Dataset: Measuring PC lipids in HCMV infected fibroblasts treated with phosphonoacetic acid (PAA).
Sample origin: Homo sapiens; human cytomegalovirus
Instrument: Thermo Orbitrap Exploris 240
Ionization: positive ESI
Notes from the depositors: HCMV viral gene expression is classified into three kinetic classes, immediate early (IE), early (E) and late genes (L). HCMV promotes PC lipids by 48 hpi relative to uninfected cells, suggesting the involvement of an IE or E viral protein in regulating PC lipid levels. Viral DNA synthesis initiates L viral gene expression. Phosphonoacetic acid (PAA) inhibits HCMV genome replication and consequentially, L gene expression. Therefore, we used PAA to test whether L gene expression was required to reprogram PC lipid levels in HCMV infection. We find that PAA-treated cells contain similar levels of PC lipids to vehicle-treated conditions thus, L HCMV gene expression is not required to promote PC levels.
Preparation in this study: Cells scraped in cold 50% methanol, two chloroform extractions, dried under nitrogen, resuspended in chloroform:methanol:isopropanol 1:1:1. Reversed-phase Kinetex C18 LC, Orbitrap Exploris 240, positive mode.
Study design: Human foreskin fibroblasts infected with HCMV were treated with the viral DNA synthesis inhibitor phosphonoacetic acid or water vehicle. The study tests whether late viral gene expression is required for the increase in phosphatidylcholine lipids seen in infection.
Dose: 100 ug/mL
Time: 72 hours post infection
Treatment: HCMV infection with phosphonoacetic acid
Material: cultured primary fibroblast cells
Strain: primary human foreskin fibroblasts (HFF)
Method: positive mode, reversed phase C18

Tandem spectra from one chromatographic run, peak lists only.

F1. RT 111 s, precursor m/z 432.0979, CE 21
high [>50%]: [432.098]
mid [10-50%]: [275.102]
low [<10%]: [94.857 98.984 291.099 318.215 345.243 384.142 402.657]

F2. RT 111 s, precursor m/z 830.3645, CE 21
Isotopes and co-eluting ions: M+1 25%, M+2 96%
high [>50%]: [112.895 830.363]
mid [10-50%]: [114.893 288.770 352.758 425.176 622.288]
low [<10%]: [103.960 111.927 241.878 318.997 625.030 648.870]

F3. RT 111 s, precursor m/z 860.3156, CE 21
high [>50%]: [112.896 860.313]
mid [10-50%]: [114.893 218.884 234.968 312.350 358.687 429.072]

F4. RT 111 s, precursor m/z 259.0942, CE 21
high [>50%]: [129.018 185.081 245.051]
mid [10-50%]: [80.948 197.030 215.041 227.040 259.094]
low [<10%]: [54.019 57.030 86.863 90.981 100.067]

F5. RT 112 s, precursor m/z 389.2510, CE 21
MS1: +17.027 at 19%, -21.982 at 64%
high [>50%]: [389.251]
low [<10%]: [127.846 157.884 160.859 258.761 332.662]

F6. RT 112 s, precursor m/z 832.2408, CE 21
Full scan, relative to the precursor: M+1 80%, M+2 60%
high [>50%]: [355.071 832.240]
mid [10-50%]: [112.896 114.893 221.084 299.062]
low [<10%]: [149.045 197.872 211.096 239.094 281.051 415.035 560.957 634.953]

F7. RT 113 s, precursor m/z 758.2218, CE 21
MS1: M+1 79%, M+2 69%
high [>50%]: [758.222]
mid [10-50%]: [203.085 281.051 299.062 355.070 359.029 415.035 429.087 503.107]
low [<10%]: [92.021 112.896 138.859 149.045 164.040 167.055 221.085 221.222 225.042 239.095 295.104 594.607 648.742]

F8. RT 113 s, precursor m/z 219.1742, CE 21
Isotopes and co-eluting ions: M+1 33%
high [>50%]: [219.174]
low [<10%]: [90.944 119.155 142.989 177.092 189.005 205.000]

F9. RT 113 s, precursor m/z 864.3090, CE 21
high [>50%]: [112.896 864.310]
mid [10-50%]: [114.893 172.844 388.205 496.447 748.401 799.665 817.502]

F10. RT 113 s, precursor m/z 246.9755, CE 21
high [>50%]: [100.885 233.032]
mid [10-50%]: [54.002 54.069 87.902]

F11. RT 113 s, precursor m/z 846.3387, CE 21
high [>50%]: [112.896 203.085 846.338]
mid [10-50%]: [114.893 210.061 251.916 396.128 703.272]

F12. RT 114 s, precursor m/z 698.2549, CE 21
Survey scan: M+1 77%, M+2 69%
high [>50%]: [112.896 698.254]
mid [10-50%]: [90.895 110.111 114.893 138.086 149.045 204.136 221.085 229.818 239.095 295.104 299.062 369.122 568.133 686.008]

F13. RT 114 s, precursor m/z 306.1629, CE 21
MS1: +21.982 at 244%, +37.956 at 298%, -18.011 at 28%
high [>50%]: [292.001]
mid [10-50%]: [150.923 152.845 193.929 203.250 222.190 261.991]

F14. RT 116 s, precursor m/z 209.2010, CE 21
high [>50%]: [209.201]
low [<10%]: [56.042 80.934 113.060 121.101 149.023 157.129 191.107 191.143]

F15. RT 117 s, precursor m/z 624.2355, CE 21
high [>50%]: [221.085 238.392 295.104]
mid [10-50%]: [66.246 104.274 328.732 350.615]

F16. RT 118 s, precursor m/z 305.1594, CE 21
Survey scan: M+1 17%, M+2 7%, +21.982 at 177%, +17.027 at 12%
high [>50%]: [291.002]
mid [10-50%]: [185.081 260.991 275.006 276.987]
low [<10%]: [74.091 112.896 129.018 147.046 157.013 166.834 246.977 259.153 261.991 279.002 292.002 293.018 305.157]

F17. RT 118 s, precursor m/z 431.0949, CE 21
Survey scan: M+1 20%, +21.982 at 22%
high [>50%]: [431.094]
mid [10-50%]: [274.099]
low [<10%]: [71.089 98.984 126.869 132.938 161.926 180.877 181.065 190.795 200.055 257.097 259.980 273.091 315.240 320.918 371.194 395.843]

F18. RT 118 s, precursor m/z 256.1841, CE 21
high [>50%]: [256.184]
mid [10-50%]: [194.009]
low [<10%]: [80.948 138.906 205.120]

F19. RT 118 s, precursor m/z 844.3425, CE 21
high [>50%]: [112.896 844.338]
mid [10-50%]: [100.083 103.031 114.893 123.059 189.011 264.082 505.410 541.131 599.665 610.849 623.305 644.699 796.831]

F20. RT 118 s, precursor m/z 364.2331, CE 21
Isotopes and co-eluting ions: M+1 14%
high [>50%]: [332.958]
mid [10-50%]: [60.081 346.974 350.970]
low [<10%]: [57.007 82.989 85.115 106.057 133.070 229.045 267.820 333.205 355.856]

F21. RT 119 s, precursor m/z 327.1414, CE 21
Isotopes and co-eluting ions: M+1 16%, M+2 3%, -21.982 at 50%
high [>50%]: [327.141]
low [<10%]: [98.984 174.992 271.079]

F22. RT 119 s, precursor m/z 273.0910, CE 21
high [>50%]: [273.091]
low [<10%]: [53.053 96.922 148.036 195.895]

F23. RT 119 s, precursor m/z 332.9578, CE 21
high [>50%]: [276.986 291.002]
mid [10-50%]: [203.085 275.007 303.038 305.017 309.012 332.958]
low [<10%]: [73.880 73.883 78.975 246.975 256.996 258.974 260.992 272.992 287.008 294.997 297.180 303.058 327.265]

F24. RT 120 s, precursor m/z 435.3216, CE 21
high [>50%]: [95.003 119.117 153.859 219.187 283.305 318.941 350.968 431.897]

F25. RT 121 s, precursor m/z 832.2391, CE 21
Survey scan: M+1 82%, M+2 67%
high [>50%]: [355.070 832.241]
mid [10-50%]: [112.896 114.893 299.062]
low [<10%]: [149.044 198.774 221.085 239.096 281.052 324.253 359.029 415.036 453.983 689.353 693.871]

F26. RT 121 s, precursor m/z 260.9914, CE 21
high [>50%]: [203.085]
mid [10-50%]: [78.933 106.023 129.018 214.975]

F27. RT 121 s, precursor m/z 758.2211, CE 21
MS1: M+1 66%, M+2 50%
high [>50%]: [758.221]
mid [10-50%]: [149.045 281.050 299.062 355.070 359.028 415.036 429.089 503.108]
low [<10%]: [112.896 141.821 167.055 221.084 225.043 239.094 251.891 285.217 327.936 341.018 375.106 615.668 687.826]

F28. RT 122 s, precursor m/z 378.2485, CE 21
high [>50%]: [346.974]
mid [10-50%]: [203.085 364.984]
low [<10%]: [74.096 114.901 318.943 346.948 353.858]

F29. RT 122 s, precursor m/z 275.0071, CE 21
high [>50%]: [54.955 64.023 65.942 185.975 201.091 233.119]

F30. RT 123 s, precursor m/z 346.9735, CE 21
high [>50%]: [291.002 305.017]
mid [10-50%]: [260.991 346.974]
low [<10%]: [242.981 272.992 275.007 276.986 287.008 309.012 323.028]
